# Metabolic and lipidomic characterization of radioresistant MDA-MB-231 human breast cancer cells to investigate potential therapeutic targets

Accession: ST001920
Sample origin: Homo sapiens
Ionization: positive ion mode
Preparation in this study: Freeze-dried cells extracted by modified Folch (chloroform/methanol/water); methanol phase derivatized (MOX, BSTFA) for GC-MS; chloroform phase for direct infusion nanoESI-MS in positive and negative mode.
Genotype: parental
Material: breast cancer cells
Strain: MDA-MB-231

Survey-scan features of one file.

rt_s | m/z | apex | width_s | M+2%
112 | 816.7 | 2.7e4 | 2 | -
112 | 810.2 | 2.4e4 | 3 | -
112 | 576.1 | 2.3e4 | 5 | -
112 | 774.5 | 2.3e4 | 4 | -
112 | 774.3 | 2.2e4 | 4 | -
112 | 831.7 | 2.2e4 | 5 | -
112 | 1041.8 | 2.1e4 | 5 | -
112 | 730.5 | 2.0e4 | 6 | -
112 | 628.0 | 1.9e4 | 6 | -
112 | 522.3 | 1.9e4 | 4 | -
112 | 768.3 | 1.9e4 | 3 | -
112 | 834.7 | 1.7e4 | 1 | -
112 | 825.6 | 1.7e4 | 4 | -
112 | 642.7 | 1.7e4 | 6 | -
112 | 807.5 | 1.6e4 | 3 | -
112 | 763.5 | 1.6e4 | 3 | -
113 | 578.7 | 3.1e4 | 2 | -
113 | 598.7 | 2.7e4 | 1 | -
113 | 720.4 | 2.7e4 | 3 | -
113 | 609.2 | 2.6e4 | 1 | -
113 | 816.2 | 2.6e4 | 2 | -
113 | 703.3 | 2.5e4 | 6 | -
113 | 759.2 | 2.5e4 | 3 | -
113 | 822.4 | 2.4e4 | 7 | -
113 | 834.9 | 2.4e4 | 6 | -
113 | 895.3 | 2.1e4 | 4 | -
113 | 1037.3 | 2.0e4 | 3 | -
113 | 608.0 | 1.9e4 | 4 | -
113 | 894.9 | 1.8e4 | 8 | -
113 | 1057.2 | 1.8e4 | 3 | -
113 | 744.4 | 1.7e4 | 2 | -
113 | 591.0 | 1.7e4 | 4 | -
113 | 1014.8 | 1.7e4 | 1 | -
113 | 1071.9 | 1.7e4 | 4 | -
113 | 897.5 | 1.6e4 | 1 | -
113 | 782.4 | 2.7e4 | 3 | -
113 | 1034.6 | 2.5e4 | 5 | -
113 | 783.4 | 2.3e4 | 7 | -
113 | 504.5 | 2.1e4 | 2 | -
113 | 756.5 | 1.9e4 | 2 | -
113 | 1072.3 | 1.9e4 | 3 | -
113 | 641.9 | 1.9e4 | 3 | -
113 | 1069.4 | 1.7e4 | 3 | -
113 | 640.4 | 1.7e4 | 4 | -
113 | 612.4 | 1.6e4 | 1 | -
113 | 616.4 | 1.6e4 | 7 | -
113 | 784.9 | 3.3e4 | 2 | -
113 | 592.9 | 3.0e4 | 2 | -
113 | 832.3 | 2.7e4 | 5 | -
113 | 704.4 | 2.5e4 | 3 | -
113 | 625.0 | 2.4e4 | 3 | -
113 | 792.7 | 2.1e4 | 6 | -
113 | 616.3 | 2.0e4 | 2 | -
113 | 632.6 | 2.0e4 | 5 | -
113 | 718.7 | 1.9e4 | 1 | -
113 | 809.0 | 1.9e4 | 1 | -
113 | 778.5 | 1.8e4 | 1 | -
113 | 537.3 | 1.8e4 | 1 | -
113 | 1040.3 | 1.7e4 | 3 | -
113 | 679.9 | 1.7e4 | 3 | -
113 | 719.3 | 1.6e4 | 5 | -
113 | 1039.8 | 1.6e4 | 1 | -
113 | 800.0 | 3.4e4 | 6 | -
113 | 834.6 | 2.8e4 | 4 | -
113 | 816.5 | 2.8e4 | 3 | -
113 | 798.9 | 2.5e4 | 6 | -
113 | 984.7 | 2.4e4 | 6 | -
113 | 1007.5 | 2.2e4 | 2 | -
113 | 1055.6 | 2.2e4 | 2 | -
113 | 1034.4 | 1.9e4 | 3 | -
113 | 1043.5 | 1.9e4 | 2 | -
113 | 638.3 | 1.9e4 | 1 | -
113 | 586.1 | 1.8e4 | 2 | -
113 | 798.2 | 1.7e4 | 1 | -
113 | 748.8 | 1.7e4 | 1 | -
113 | 777.0 | 1.7e4 | 4 | -
113 | 813.4 | 1.7e4 | 3 | -
113 | 1056.2 | 1.6e4 | 2 | -
113 | 1037.9 | 1.6e4 | 5 | -
113 | 840.4 | 1.6e4 | 1 | -
113 | 610.6 | 3.4e4 | 3 | -
113 | 532.0 | 2.7e4 | 4 | -
113 | 814.6 | 2.5e4 | 4 | -
113 | 623.3 | 2.3e4 | 1 | -
113 | 508.9 | 2.1e4 | 1 | -
113 | 828.0 | 2.0e4 | 2 | -
113 | 613.3 | 1.8e4 | 3 | -
113 | 775.9 | 1.8e4 | 2 | -
113 | 770.5 | 1.7e4 | 1 | -
113 | 1069.8 | 1.6e4 | 3 | -
113 | 595.1 | 3.4e4 | 3 | -
113 | 794.5 | 2.4e4 | 2 | -
113 | 744.5 | 2.2e4 | 6 | -
113 | 617.2 | 2.1e4 | 1 | -
113 | 806.0 | 2.0e4 | 6 | -
113 | 894.7 | 1.9e4 | 4 | -
113 | 812.0 | 1.7e4 | 2 | -
113 | 508.5 | 2.9e4 | 3 | -
113 | 754.5 | 2.0e4 | 2 | -
113 | 624.1 | 1.8e4 | 6 | -
